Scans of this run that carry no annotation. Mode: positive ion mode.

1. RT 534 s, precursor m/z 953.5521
[89.017 24.7], [96.967 22.7], [107.052 77.3], [122.096 21.5], [138.067 21.1], [149.060 27.1], [149.971 20.2], [150.062 27.1], [163.112 77.3], [205.121 42.9], [215.140 20.6], [217.121 18.2], [295.228 19.4], [313.152 18.2], [324.707 19.8], [331.162 20.2], [347.116 19.8], [351.147 19.8], [353.182 20.6], [354.189 18.6], [364.208 18.2], [404.161 19.8], [415.170 31.6], [434.424 18.6], [471.261 20.2], [479.283 19.8], [563.226 100.0], [564.219 69.6], [569.309 21.5], [619.289 51.8], [620.287 21.5], [654.344 21.5], [675.356 60.7], [676.338 35.6], [731.422 45.3], [732.414 37.6]

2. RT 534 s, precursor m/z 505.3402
[105.069 65.0], [125.130 80.0], [131.088 55.0], [148.086 50.0], [185.135 71.7], [199.139 63.3], [262.188 81.6], [265.249 55.0], [282.139 70.0], [297.002 46.7], [298.218 66.7], [315.156 73.3], [354.410 26.7], [359.811 68.3], [364.261 41.7], [377.186 61.7], [378.420 48.3], [417.294 50.0], [444.215 56.7], [463.301 48.3], [465.308 36.7], [481.185 50.0], [488.437 65.0], [489.502 53.3], [490.317 45.0], [502.379 100.0], [502.525 65.0], [502.583 80.0], [502.878 50.0], [503.308 78.3], [503.343 41.7], [503.391 70.0], [503.431 100.0]

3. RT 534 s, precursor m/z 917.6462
[94.068 36.7], [108.081 37.6], [175.987 40.4], [190.160 36.7], [220.141 36.7], [256.305 36.7], [259.123 37.6], [262.111 41.3], [279.131 42.2], [295.115 52.3], [305.100 39.5], [334.138 49.5], [342.927 44.9], [351.098 39.5], [353.108 46.8], [355.231 37.6], [360.930 40.4], [371.257 42.2], [399.211 40.4], [434.225 37.6], [479.950 42.2], [547.424 41.3], [565.987 47.7], [592.343 40.4], [633.355 100.0], [657.961 38.5], [675.374 37.6], [677.979 52.3], [678.947 36.7], [682.120 38.5], [695.460 37.6], [732.530 40.4], [789.987 95.4], [808.448 37.6], [857.627 59.6], [858.585 43.1]

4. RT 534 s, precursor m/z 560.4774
[104.999 100.0], [113.097 88.2], [123.092 98.0], [125.101 86.3], [181.106 70.6], [201.161 60.8], [220.170 78.4], [253.207 96.1], [275.112 64.7], [282.095 60.8], [283.142 70.6], [288.293 64.7], [307.099 68.6], [308.293 62.7], [345.168 82.4], [369.415 64.7], [383.190 51.0], [394.200 84.3], [455.443 64.7], [486.403 62.7], [496.932 60.8], [509.514 72.5], [511.542 80.4], [513.407 76.5], [539.358 96.1], [540.045 70.6], [541.429 58.8], [557.359 92.1], [557.441 66.7], [557.482 94.1], [558.444 66.7]

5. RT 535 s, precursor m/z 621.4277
[109.081 8.3], [118.948 7.7], [120.066 8.0], [143.172 8.0], [155.930 7.7], [168.937 12.4], [170.933 25.5], [177.114 9.8], [188.949 10.5], [190.960 9.3], [213.995 8.5], [222.964 8.8], [240.958 100.0], [241.959 18.8], [242.958 96.9], [243.967 11.8], [286.883 9.8], [340.358 10.5], [343.178 9.8], [378.115 8.0], [409.141 14.1], [410.160 10.5], [411.143 11.9], [449.821 9.5], [452.281 8.0], [491.310 8.5], [553.364 8.2], [577.334 24.5], [577.686 8.3], [578.339 15.5], [579.330 28.9], [580.337 11.6], [581.344 10.1], [619.411 11.6], [619.491 12.7], [619.915 18.5]

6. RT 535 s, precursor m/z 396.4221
[75.017 12.3], [97.018 8.1], [123.119 12.0], [129.022 14.2], [130.164 9.9], [134.095 15.1], [163.145 7.2], [173.102 11.7], [203.100 11.7], [205.184 9.6], [217.169 14.8], [223.092 13.0], [224.152 9.3], [226.123 9.6], [227.210 11.1], [232.221 13.9], [250.164 10.5], [255.913 11.1], [284.298 24.4], [285.294 12.0], [286.158 10.8], [306.228 10.2], [321.141 5.7], [340.349 13.0], [341.355 8.1], [342.375 10.5], [342.828 9.0], [372.428 6.9], [374.655 6.0], [375.141 4.8], [380.185 12.0], [394.340 9.9], [396.417 100.0]

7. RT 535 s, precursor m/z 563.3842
[105.002 10.1], [122.103 11.5], [135.076 10.9], [137.101 9.8], [232.127 14.8], [285.119 16.2], [347.131 12.0], [349.333 7.8], [367.341 11.2], [370.062 14.2], [411.259 7.0], [479.380 7.3], [487.053 10.1], [488.539 8.4], [502.017 7.8], [512.029 9.5], [520.458 8.4], [521.376 8.9], [525.392 8.7], [540.064 8.4], [560.376 8.7], [560.438 8.1], [561.286 8.4], [561.344 14.5], [561.385 33.0], [561.508 8.1], [561.611 11.5], [561.876 8.9], [563.377 100.0]

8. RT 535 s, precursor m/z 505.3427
[111.119 62.8], [117.060 40.0], [127.029 51.4], [134.102 61.4], [148.115 40.0], [191.177 72.8], [197.114 45.7], [220.945 64.3], [259.232 47.1], [285.193 41.4], [285.243 58.6], [293.160 45.7], [328.682 45.7], [340.099 48.6], [355.168 47.1], [379.335 54.3], [434.442 67.1], [445.786 34.3], [450.315 47.1], [466.301 41.4], [471.347 60.0], [496.414 28.6], [502.392 35.7], [503.274 100.0], [503.313 52.8], [503.365 30.0], [503.430 68.6], [503.457 100.0]

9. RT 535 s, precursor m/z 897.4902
[107.049 38.9], [108.049 41.7], [113.059 28.6], [157.817 28.0], [163.109 40.6], [164.120 27.4], [206.123 40.0], [216.129 25.1], [217.106 24.6], [219.176 24.6], [245.087 34.3], [249.112 25.1], [282.099 30.9], [300.146 27.4], [351.124 33.2], [411.275 28.6], [415.174 27.4], [457.180 25.1], [471.218 25.1], [478.247 25.1], [546.210 25.1], [554.385 26.3], [563.225 100.0], [564.119 30.3], [564.224 26.9], [565.238 29.7], [619.251 40.0], [619.294 49.7], [620.281 38.9], [621.296 25.7], [677.953 27.4], [731.389 28.0], [831.078 25.1], [859.349 33.7], [895.557 26.9], [895.624 26.9]

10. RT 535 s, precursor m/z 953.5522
[107.052 34.8], [121.064 33.0], [149.056 19.8], [155.129 18.9], [159.095 23.4], [163.108 42.3], [164.118 48.9], [169.047 22.9], [201.085 20.7], [226.949 19.4], [274.186 18.5], [307.138 18.9], [313.149 22.0], [314.189 19.4], [329.188 19.8], [333.092 18.5], [340.147 18.5], [405.191 20.7], [415.118 18.5], [415.180 26.4], [519.337 21.6], [520.458 20.7], [527.302 42.7], [563.231 100.0], [564.229 39.2], [619.299 82.4], [620.277 24.7], [675.359 48.0], [676.366 39.2], [695.378 21.1], [711.297 22.5], [731.403 53.8], [732.443 18.9], [886.658 23.8], [910.702 21.1], [949.959 21.6]

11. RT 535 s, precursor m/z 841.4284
[59.985 38.8], [66.056 28.0], [81.981 35.7], [101.048 30.6], [107.050 33.1], [121.837 31.2], [148.100 36.3], [149.059 31.8], [162.123 31.2], [217.086 38.8], [219.177 28.7], [262.086 32.5], [297.095 30.6], [337.096 33.1], [363.214 29.9], [430.089 28.7], [486.114 29.3], [502.136 38.2], [506.272 28.7], [517.330 31.8], [563.219 45.8], [583.383 37.6], [583.897 40.8], [591.373 29.3], [600.408 31.8], [619.263 28.7], [619.297 100.0], [671.558 33.1], [731.481 44.6], [732.521 33.1], [733.496 42.0], [758.161 41.4], [785.598 50.3], [808.563 28.7], [832.289 34.4], [838.231 37.6]

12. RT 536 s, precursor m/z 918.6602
[158.960 41.1], [213.125 42.9], [219.825 37.5], [245.951 47.3], [259.100 39.3], [265.113 37.5], [273.142 40.2], [296.115 49.1], [298.158 52.7], [325.145 41.1], [349.192 39.3], [375.091 37.5], [377.179 37.5], [377.241 46.4], [518.331 43.8], [537.399 43.8], [545.945 40.2], [583.359 55.4], [590.727 38.4], [592.354 45.6], [612.913 37.5], [655.924 50.9], [677.971 50.0], [678.052 39.3], [684.431 42.9], [737.478 38.4], [746.478 58.9], [790.151 44.6], [791.011 39.3], [807.810 40.2], [857.615 100.0], [874.832 49.1], [880.316 48.2], [914.574 64.3], [915.688 42.0], [916.642 39.3]

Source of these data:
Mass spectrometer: maXis
Preparation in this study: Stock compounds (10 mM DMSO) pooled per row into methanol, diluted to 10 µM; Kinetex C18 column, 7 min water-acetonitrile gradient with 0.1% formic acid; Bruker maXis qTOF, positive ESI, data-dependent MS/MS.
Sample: extract: methanol; dose: 10 µM; run type: standard
Project: NIH Pharmacologically Active Library
